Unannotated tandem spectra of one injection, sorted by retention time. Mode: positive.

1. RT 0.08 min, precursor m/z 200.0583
strong (>30%): 98.9713
medium (5-30%): 139.9956 159.0255 54.9855 158.9882
weak (<5%): 71.9499

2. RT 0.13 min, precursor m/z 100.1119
strong (>30%): 100.1087 55.0548 83.0832
medium (5-30%): 58.0657
weak (<5%): 53.0397

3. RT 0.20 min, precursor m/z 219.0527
strong (>30%): 98.9712 159.0255
medium (5-30%): 158.9893 54.9860

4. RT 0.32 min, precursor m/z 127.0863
strong (>30%): 85.0367
medium (5-30%): 81.0673
weak (<5%): 109.0957 109.0589 58.0644

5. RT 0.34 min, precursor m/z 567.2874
strong (>30%): 567.2902 433.2048 217.1069 173.0800 155.0696
medium (5-30%): 558.7786 549.7708 389.1806 477.2340 261.1317 424.1996 494.7461 316.1510 550.3221 550.3445 550.2589 345.1548 199.0987 559.2769 463.7285
weak (<5%): 532.2551 208.1011

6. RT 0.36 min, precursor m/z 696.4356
strong (>30%): 696.4367
medium (5-30%): 679.4203 292.8735 516.6709 133.0849 679.3854 268.8300
weak (<5%): 112.8962 234.9157 316.9134 598.8856 598.6791 418.6924 270.8285 89.0580 500.7069 310.8371 177.1126 136.9435 516.8627 336.6943 286.8095

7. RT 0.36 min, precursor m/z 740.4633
strong (>30%): 740.4661
medium (5-30%): 723.4428 723.4155 642.8393 433.1826 294.8742 560.6981
weak (<5%): 446.7487 133.0822 444.7275 310.8503 272.8213 260.7615 136.9412 292.8770 270.8337 336.6945 456.8813 234.9172 642.5162 177.1320 582.7071

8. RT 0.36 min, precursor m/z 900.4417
strong (>30%): 900.4417
medium (5-30%): 802.6921 865.4086 433.2037 292.8738 649.3062 649.2891 508.7715 524.7228 646.7689 704.7234 720.7148 802.8613 720.6691 286.8095 308.8595 450.8117 524.7477 508.6075 506.8156 424.7642 606.7433

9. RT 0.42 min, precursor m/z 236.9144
strong (>30%): 138.9382 136.9398 236.9142
medium (5-30%): 176.8714
weak (<5%): 159.0321

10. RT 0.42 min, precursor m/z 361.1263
strong (>30%): 361.1261 136.9758 316.9507
medium (5-30%): 278.9537 180.9669 263.0416 263.0747 344.1286 344.1511
weak (<5%): 278.9144 136.9425 94.9289 279.0953 274.9181 327.1131 78.9408 164.0662 300.8994 279.0874 273.1225 196.0627

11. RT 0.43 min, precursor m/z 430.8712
strong (>30%): 234.9170 332.8939 136.9384 430.8709

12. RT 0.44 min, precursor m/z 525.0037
strong (>30%): 525.0037 427.1364 453.9614
medium (5-30%): 425.1493 451.9391 425.1260 463.0898 203.0939
weak (<5%): 176.8743 162.8955 356.7887 217.1029 462.7724 453.9906

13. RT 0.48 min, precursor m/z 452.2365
strong (>30%): 435.2132 452.2372
medium (5-30%): 391.1813 155.0676 219.1092
weak (<5%): 157.0820 435.2529 156.0827

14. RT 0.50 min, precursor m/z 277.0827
strong (>30%): 277.0843
medium (5-30%): 157.0193 98.9765 156.9302 235.1626 216.8569 216.9526 216.9900 158.0075
weak (<5%): 217.0461 160.9024

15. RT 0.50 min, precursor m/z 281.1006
strong (>30%): 221.1104 197.0981 119.0484 239.1109 220.1732 84.0819 151.0283 119.0676
medium (5-30%): 161.0290 158.9906 161.0000 100.9705 137.0622 100.9798 98.9737

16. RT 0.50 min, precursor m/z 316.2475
strong (>30%): 316.2459
medium (5-30%): 85.0304 257.1752
weak (<5%): 299.1385 281.2071 256.9587 167.1438 157.1027 227.1131 281.1941 167.1361 131.0884

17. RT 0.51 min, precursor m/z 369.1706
strong (>30%): 369.1656 105.0710
medium (5-30%): 308.9624 352.2555 306.1843 324.9021 292.1590
weak (<5%): 333.2526 308.9864 249.1043 218.8955

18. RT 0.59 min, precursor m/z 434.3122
strong (>30%): 417.2187 434.3134 119.0850
medium (5-30%): 120.0900 135.0798 59.0625 282.1437 136.0834 283.1502
weak (<5%): 121.0949 416.2122 399.2090 388.1923 389.1930

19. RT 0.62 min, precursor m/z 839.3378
strong (>30%): 453.1673
medium (5-30%): 464.3684 425.1345 463.3651 839.3353

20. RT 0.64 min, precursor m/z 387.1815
strong (>30%): 331.1294 105.0697 175.0146
medium (5-30%): 275.0681 121.0642 231.0798
weak (<5%): 267.1241 227.0428

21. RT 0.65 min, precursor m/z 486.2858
strong (>30%): 486.2909
medium (5-30%): 100.1128 387.1866 331.1244
weak (<5%): 83.0899 103.0795 83.0821 105.0694 105.0810

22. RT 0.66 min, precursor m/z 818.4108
strong (>30%): 415.2113 432.2351
medium (5-30%): 818.4163 119.0838 387.1885 281.1392
weak (<5%): 387.1631 331.1324

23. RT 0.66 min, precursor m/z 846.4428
strong (>30%): 415.2107 432.2370 846.4401
medium (5-30%): 119.0835

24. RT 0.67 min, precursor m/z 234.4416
strong (>30%): 217.1068 86.0973
medium (5-30%): 111.0467 155.0707 199.1077 217.1749 173.0781 173.0898 181.0993 55.0561 83.0517
weak (<5%): 129.0596

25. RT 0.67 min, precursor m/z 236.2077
strong (>30%): 86.0979 87.1010
medium (5-30%): 58.0679
weak (<5%): 59.0713

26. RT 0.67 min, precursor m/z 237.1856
strong (>30%): 237.1866
medium (5-30%): 86.0977 87.1010 88.1045
weak (<5%): 159.0324 98.9752 158.9989 58.0682

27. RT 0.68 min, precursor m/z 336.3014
strong (>30%): 235.1811
medium (5-30%): 102.1280 86.0971

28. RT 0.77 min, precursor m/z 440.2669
strong (>30%): 440.2642 180.9789 423.2450 198.9903 311.1160
medium (5-30%): 71.0878 57.0721 319.9940
weak (<5%): 259.9360 309.2282 99.0067

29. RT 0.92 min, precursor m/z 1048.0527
strong (>30%): 616.1740 1048.0533
medium (5-30%): 618.1802
weak (<5%): 614.1806 617.1705

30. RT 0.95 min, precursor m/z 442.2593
strong (>30%): 442.2570 100.1131
medium (5-30%): 425.2327 83.0869 182.9774 100.1279
weak (<5%): 321.9750 99.0059

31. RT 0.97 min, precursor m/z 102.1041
strong (>30%): 60.0476
medium (5-30%): 60.0839

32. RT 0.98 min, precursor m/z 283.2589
strong (>30%): 114.9602
medium (5-30%): 163.0258 227.0887 162.9902 223.0566 171.0270 216.9537 182.0824 163.0535 102.9710 227.1228 96.9522 93.0682 223.0835
weak (<5%): 171.0412 283.2559

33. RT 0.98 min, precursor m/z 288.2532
strong (>30%): 288.2551
medium (5-30%): 106.0876 227.2025 88.0775 235.2094
weak (<5%): 253.2209 204.1401 211.1163 271.1195 271.2148 113.0560 71.0883 69.0737 270.2522 119.0839 129.1252 57.0728 70.0663 271.1451 270.2372 253.1943

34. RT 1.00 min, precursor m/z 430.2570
strong (>30%): 88.1126
medium (5-30%): 370.2274 350.3228

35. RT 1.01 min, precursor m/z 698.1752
strong (>30%): 638.1564 698.1808
medium (5-30%): 594.1655 521.1403
weak (<5%): 656.1757 498.1480 656.1435

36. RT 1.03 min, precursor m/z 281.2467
strong (>30%): 127.0856 100.9738 98.9765 159.0325 221.0571 221.0884 236.9667 253.2560 239.1502 221.1566 84.0809 127.1107
medium (5-30%): 161.0224 161.0403 160.9902 161.0063 151.0252 109.1030 236.9421 198.1259 81.0740 69.0686

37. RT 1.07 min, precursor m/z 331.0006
strong (>30%): 314.1503 98.9842 91.0547 149.0222 150.0253 92.0582 206.0953 252.9931 176.9893
medium (5-30%): 205.0856 270.8949 254.9911 174.9907 206.0855
weak (<5%): 65.0374 254.9987 184.9424 80.9772

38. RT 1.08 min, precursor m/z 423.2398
strong (>30%): 257.0047 258.9715 214.9909 85.0292
medium (5-30%): 154.9244 257.0262 302.9633 302.8748 259.9854 217.9305 363.0302 156.9453 303.0063 237.2678 214.9780 362.8702 363.0020 301.0305 239.1488

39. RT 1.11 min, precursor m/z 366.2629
strong (>30%): 88.1127
medium (5-30%): 279.0912 282.1957 265.1410 348.2830 349.2645
weak (<5%): 349.3114

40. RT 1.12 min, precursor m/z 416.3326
strong (>30%): 399.2538 88.1119 399.2268
medium (5-30%): 135.0617
weak (<5%): 55.0599 144.0942

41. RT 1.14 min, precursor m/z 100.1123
strong (>30%): 55.0575 100.1135 83.0869
medium (5-30%): 58.0690 53.0409

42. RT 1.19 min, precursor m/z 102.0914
strong (>30%): 60.0474 102.0932
medium (5-30%): 60.0838

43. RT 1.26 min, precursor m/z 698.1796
strong (>30%): 638.1580 698.1750
medium (5-30%): 594.1630 521.1342
weak (<5%): 656.1543 550.1915

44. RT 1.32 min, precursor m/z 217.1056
strong (>30%): 98.9781
medium (5-30%): 158.0175 157.0168 217.1035 173.0852 158.9940 54.9847
weak (<5%): 155.0693

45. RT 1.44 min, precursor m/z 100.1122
strong (>30%): 55.0569 100.1141 83.0879
weak (<5%): 58.0677

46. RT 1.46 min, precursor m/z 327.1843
strong (>30%): 267.1609 98.9845 251.0000 174.9911
medium (5-30%): 327.1811 215.0234
weak (<5%): 251.0457 80.9718 152.0628

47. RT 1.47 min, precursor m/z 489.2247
strong (>30%): 489.2266
medium (5-30%): 105.0709 369.1714 341.1350 383.1348 429.1736
weak (<5%): 321.1278 319.0849

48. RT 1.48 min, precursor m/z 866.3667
strong (>30%): 866.3681 638.1589
medium (5-30%): 594.1725
weak (<5%): 656.1497 521.1329 521.1563 594.2067

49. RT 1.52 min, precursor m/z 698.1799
strong (>30%): 638.1571 698.1799
medium (5-30%): 594.1691 521.1418 656.1620

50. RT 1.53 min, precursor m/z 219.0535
strong (>30%): 98.9768
medium (5-30%): 159.0312 158.9998 54.9898

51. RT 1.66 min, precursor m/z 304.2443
strong (>30%): 199.1703 111.1181 287.2262 113.0601
medium (5-30%): 69.0719 287.1495 158.9677 244.0468
weak (<5%): 98.9786 269.2485 99.0113

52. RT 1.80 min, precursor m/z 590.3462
strong (>30%): 590.3391 435.1695 491.2275
medium (5-30%): 510.4368 493.4074 229.0026 532.3346 183.0396 88.1114 379.1032
weak (<5%): 530.1293 327.2914 100.1131 165.0248 530.1047 283.1740 473.2725 379.1211 532.3510 147.0305 473.2485

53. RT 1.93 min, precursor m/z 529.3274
strong (>30%): 529.3300
medium (5-30%): 492.3468 104.1072 445.2060 327.2855
weak (<5%): 499.7915 162.9479 240.0955 473.1345 492.2675 433.2023 433.2684 473.1133 309.2109 527.6425 192.9576 316.9438 346.0078 490.7904 184.0701 500.2983 234.9053

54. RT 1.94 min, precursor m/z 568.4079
strong (>30%): 510.3555
medium (5-30%): 568.4102 184.0725 492.3448

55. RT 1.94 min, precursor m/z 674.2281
strong (>30%): 616.1736 614.1834
medium (5-30%): 674.2301 557.1647
weak (<5%): 614.3330

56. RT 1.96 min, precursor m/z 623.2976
strong (>30%): 623.2988
medium (5-30%): 563.2787 507.2503 492.3434 104.1073
weak (<5%): 504.2034 430.1701 251.9600 433.2907 448.1680 593.2371 504.2382 177.9245 448.1799 605.2877 621.3284 593.3058

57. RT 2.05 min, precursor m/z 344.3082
strong (>30%): 327.0782 344.3085 327.0093
medium (5-30%): 98.9844 174.9919 251.0006 268.3016 215.0259 251.0437
weak (<5%): 153.0708 152.0632 233.0395

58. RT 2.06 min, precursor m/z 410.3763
strong (>30%): 410.3746 59.0630
medium (5-30%): 327.1736 151.0775 392.3320 322.2602
weak (<5%): 165.0935 88.1159 149.0174 375.2489 177.0928 205.1411 166.0872 351.1938 149.0278 309.2071 308.2622 393.2523 393.3047 393.3335 375.2615 132.1357

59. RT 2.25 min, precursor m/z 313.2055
strong (>30%): 149.0240 91.0553 295.1953
medium (5-30%): 205.0864 65.0429 313.2072 239.0703
weak (<5%): 121.0316 296.2123

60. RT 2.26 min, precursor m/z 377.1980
strong (>30%): 377.1987 256.9648
medium (5-30%): 295.1970 317.0219 336.2218 316.9865
weak (<5%): 214.9560

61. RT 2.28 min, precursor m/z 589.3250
strong (>30%): 589.3254
medium (5-30%): 468.1532 469.1579 469.1750
weak (<5%): 59.0603 59.0697

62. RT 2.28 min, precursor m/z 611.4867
strong (>30%): 295.1957 551.4432
medium (5-30%): 355.2113 611.4907
weak (<5%): 491.1196 355.2388 313.2014

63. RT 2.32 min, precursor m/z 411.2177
strong (>30%): 310.1702
medium (5-30%): 369.1283 327.0771 351.1945 308.1532 353.2461
weak (<5%): 370.2028 350.9922 393.1622

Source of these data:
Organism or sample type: Homo sapiens
This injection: material: plasma
Project: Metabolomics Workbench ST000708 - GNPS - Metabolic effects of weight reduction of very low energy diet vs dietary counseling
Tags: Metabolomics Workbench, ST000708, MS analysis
